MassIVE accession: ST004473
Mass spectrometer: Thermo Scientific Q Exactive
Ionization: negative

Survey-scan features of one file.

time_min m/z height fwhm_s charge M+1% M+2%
12.46 142.996 3.8e5 119 - - -
12.53 114.936 1.6e6 32 - - -
12.54 125.900 1.6e6 46 - - -
12.54 116.935 8.3e5 42 - - -
12.56 106.041 3.1e5 2 - - -
12.65 306.252 2.4e5 5 - - -
12.66 305.902 2.6e5 4 - - -
12.66 306.248 3.4e5 4 1 11 -
12.67 132.966 3.7e5 4 - - -
12.67 133.064 3.0e5 5 - - -
12.67 118.011 2.9e5 2 - - -
12.67 118.093 2.7e5 3 - - -
12.67 305.904 4.6e5 18 1 8 -
12.70 133.063 4.0e5 3 - - -
12.71 74.025 8.7e5 6 - - -
12.71 88.040 5.5e5 25 - - -
12.73 221.053 4.4e5 3 - - -
12.73 231.024 2.5e5 21 - - -
12.73 189.041 6.4e5 22 - - -
12.74 136.892 1.6e6 3 - - -
12.74 132.868 6.0e5 3 - - -
12.74 132.030 3.1e5 7 - - -
12.74 132.900 2.6e5 3 - - -
12.75 179.038 8.5e5 8 - - -
12.75 148.050 3.1e5 11 - - -
12.76 168.028 8.8e5 19 - - -
12.76 87.009 7.3e5 84 - - -
12.76 175.036 5.6e5 7 1 10 -
12.77 306.252 3.8e5 11 - - -
12.77 118.011 5.5e5 13 - - -
12.77 289.124 3.4e5 9 - - -
12.77 193.065 2.8e5 9 - - -
12.78 228.049 4.5e5 11 - - -
12.78 279.035 3.0e5 20 - - -
12.78 475.112 2.3e5 10 - - -
12.78 808.119 3.5e5 8 1 30 -
12.78 305.911 3.5e5 7 - - -
12.79 353.050 3.3e5 16 - - -
12.79 118.010 6.1e5 7 - - -
12.79 132.965 4.5e5 7 - - -
12.80 135.019 3.8e5 36 - - -
12.80 200.054 1.2e6 20 - - -
12.81 294.013 6.2e5 21 - - -
12.81 272.089 5.8e5 17 1 12 -
12.82 225.004 8.8e5 24 - - -
12.82 613.161 7.3e5 10 1 24 -
12.82 361.997 5.1e5 18 - - -
12.82 233.992 3.8e5 22 - - -
12.82 120.055 2.9e5 19 - - -
12.82 635.143 3.5e5 15 1 26 -
12.82 481.054 2.5e5 12 - - -
12.84 164.039 1.7e6 6 - - -
12.84 72.009 6.1e5 21 - - -
12.84 158.043 3.0e5 19 - - -
12.84 369.072 2.5e5 15 - - -
12.84 296.009 2.5e5 23 - - -
12.84 309.076 3.2e5 15 - - -
12.86 191.056 2.4e5 19 - - -
12.86 119.054 1.8e6 24 - - -
12.86 173.057 3.2e5 7 - - -
12.87 179.038 8.5e5 7 - - -
12.87 100.040 2.3e5 28 - - -
12.87 312.937 3.7e5 8 - - -
12.89 135.895 1.1e6 2 - - -
12.89 132.868 8.4e5 1 - - -
12.89 98.967 6.4e5 2 - - -
12.89 127.897 5.5e5 48 - - -
12.89 220.065 5.4e5 6 - - -
12.89 132.900 4.0e5 2 - - -
12.89 221.053 3.6e5 2 - - -
12.89 137.892 3.4e5 2 - - -
12.90 144.067 5.3e5 28 - - -
12.90 133.064 4.1e5 11 - - -
12.90 115.921 2.6e5 13 - - -
12.91 304.061 6.6e5 19 - - -
12.91 219.051 3.7e5 28 - - -
12.91 406.002 3.4e5 11 - - -
12.91 245.067 2.8e5 7 - - -
12.91 98.025 2.7e5 72 - - -
12.91 328.080 2.7e5 5 - - -
12.91 299.025 4.7e5 16 - - -
12.92 236.988 1.8e6 4 - - -
12.92 87.009 8.2e5 10 - - -
12.92 217.072 4.7e5 7 1 9 -
12.92 235.992 4.1e5 4 - - -
12.92 766.109 3.6e5 6 - - -
12.92 163.025 3.4e5 45 - - -
12.92 194.906 9.4e5 5 - - -
12.92 203.056 6.3e5 8 1 11 -
12.92 370.128 5.0e5 6 - - -
12.92 191.020 3.5e5 15 - - -
12.92 426.026 2.6e5 11 - - -
12.93 305.045 6.8e5 16 - - -
12.93 314.966 2.6e5 4 - - -
12.93 259.062 2.4e5 4 - - -
12.94 114.936 1.5e6 12 - - -
12.94 96.929 1.2e6 1 - - -
12.94 337.035 3.6e5 4 - - -
12.94 260.058 9.9e5 4 1 18 -
12.94 563.124 3.6e5 6 1 25 -
12.95 415.067 2.6e5 3 - - -
12.95 402.029 8.6e5 4 1 11 -
12.95 252.915 5.0e5 3 - - -
12.96 96.990 1.8e6 3 - - -
12.96 114.936 1.5e6 22 - - -
12.96 293.019 6.9e5 10 1 7 9
12.96 144.078 7.2e5 4 - - -
12.96 344.006 2.7e5 6 - - -
12.97 194.840 2.6e5 1 - - -
12.97 628.057 2.5e5 9 1 25 -
12.97 79.957 2.4e5 3 - - -
12.97 195.014 3.5e5 1 - - -
12.98 238.000 3.5e5 10 - - -
12.98 303.036 3.3e5 8 2 32 -
12.99 88.988 8.3e5 19 - - -
12.99 79.957 3.6e5 7 - - -
12.99 178.963 1.1e6 9 - - -
12.99 176.917 4.0e5 6 - - -
12.99 241.994 3.8e5 7 - - -
12.99 704.042 3.3e5 6 1 23 -
12.99 314.877 2.9e5 6 - - -
12.99 254.950 2.8e5 8 - - -
13.00 97.959 1.6e6 7 - - -
13.00 196.885 9.8e5 9 - - -
13.00 195.927 6.6e5 6 - - -
13.00 132.966 3.3e5 8 - - -
13.00 174.937 1.5e6 9 - - -
13.00 160.062 1.2e6 9 1 8 -
13.00 118.942 1.0e6 10 - - -
13.00 259.840 8.1e5 4 - - -
13.01 105.989 1.8e6 117 - - -
13.01 144.078 1.0e6 5 - - -
13.04 535.037 3.9e5 8 1 19 -
13.04 118.091 3.0e5 7 - - -
13.04 133.063 3.0e5 16 - - -
13.04 148.044 2.6e5 41 - - -
13.06 129.019 1.2e6 9 1 7 -
13.06 96.931 7.4e5 8 - - -
13.06 85.030 4.5e5 13 - - -
13.06 111.009 3.8e5 11 - - -
13.06 260.059 3.5e5 7 - - -
13.06 243.029 2.8e5 8 - - -
13.06 353.078 2.7e5 10 - - -
13.06 99.926 2.4e5 31 - - -
13.06 390.056 2.3e5 9 - - -
13.09 236.988 1.0e6 10 - - -
13.09 203.056 6.8e5 8 - - -
13.09 145.117 3.6e5 13 - - -
13.09 149.009 3.2e5 12 - - -
13.09 145.008 3.1e5 12 - - -
13.09 265.011 2.7e5 9 - - -
13.09 235.992 2.5e5 7 - - -
13.09 132.967 2.4e5 12 - - -
13.09 402.083 2.4e5 8 - - -
13.09 247.094 2.3e5 10 - - -
13.12 613.141 1.7e6 8 1 22 -
13.12 321.088 1.4e6 12 1 11 5
13.12 127.051 1.3e6 13 1 8 -
13.12 227.065 8.0e5 12 - - -
13.12 568.058 6.7e5 8 1 31 -
13.12 157.014 4.0e5 8 - - -
13.12 299.025 3.5e5 10 - - -
13.12 410.564 2.9e5 7 - - -
13.12 167.044 2.9e5 12 - - -
13.15 432.559 6.9e5 8 2 33 -
13.15 115.921 4.5e5 15 - - -
13.15 587.030 3.9e5 10 - - -
13.15 156.028 3.5e5 13 - - -
13.15 189.052 3.4e5 8 - - -
13.15 298.070 2.9e5 8 - - -
13.15 249.987 2.8e5 17 - - -
13.15 570.065 2.3e5 8 - - -
13.18 194.906 1.3e6 18 - - -
13.18 354.062 1.1e6 8 1 10 -
13.18 252.486 8.9e5 8 - - -
13.18 505.979 6.3e5 8 - - -
13.18 447.091 2.8e5 10 - - -
13.18 335.065 2.4e5 12 - - -
13.20 87.009 8.0e5 61 - - -
13.20 122.025 6.6e5 27 - - -
13.20 378.098 5.0e5 8 - - -
13.20 343.092 3.0e5 10 - - -
13.20 261.073 2.7e5 8 - - -
13.20 165.019 2.7e5 58 - - -
13.20 117.929 2.5e5 46 - - -
13.23 166.015 1.5e6 22 - - -
13.23 248.072 5.0e5 15 - - -
13.23 610.114 3.2e5 10 - - -
13.23 236.953 2.5e5 20 - - -
13.23 141.070 2.4e5 32 - - -
13.26 186.038 6.5e5 12 - - -
13.26 146.966 6.1e5 10 - - -
13.26 103.040 4.0e5 291 - - -
13.26 235.954 3.2e5 15 - - -
13.26 78.958 2.3e5 13 - - -
13.29 131.046 3.9e5 19 - - -
13.29 104.001 2.9e5 13 - - -
13.32 174.016 1.7e6 12 - - -
13.32 171.006 1.7e6 14 1 5 9
13.32 338.067 1.0e6 10 1 9 -
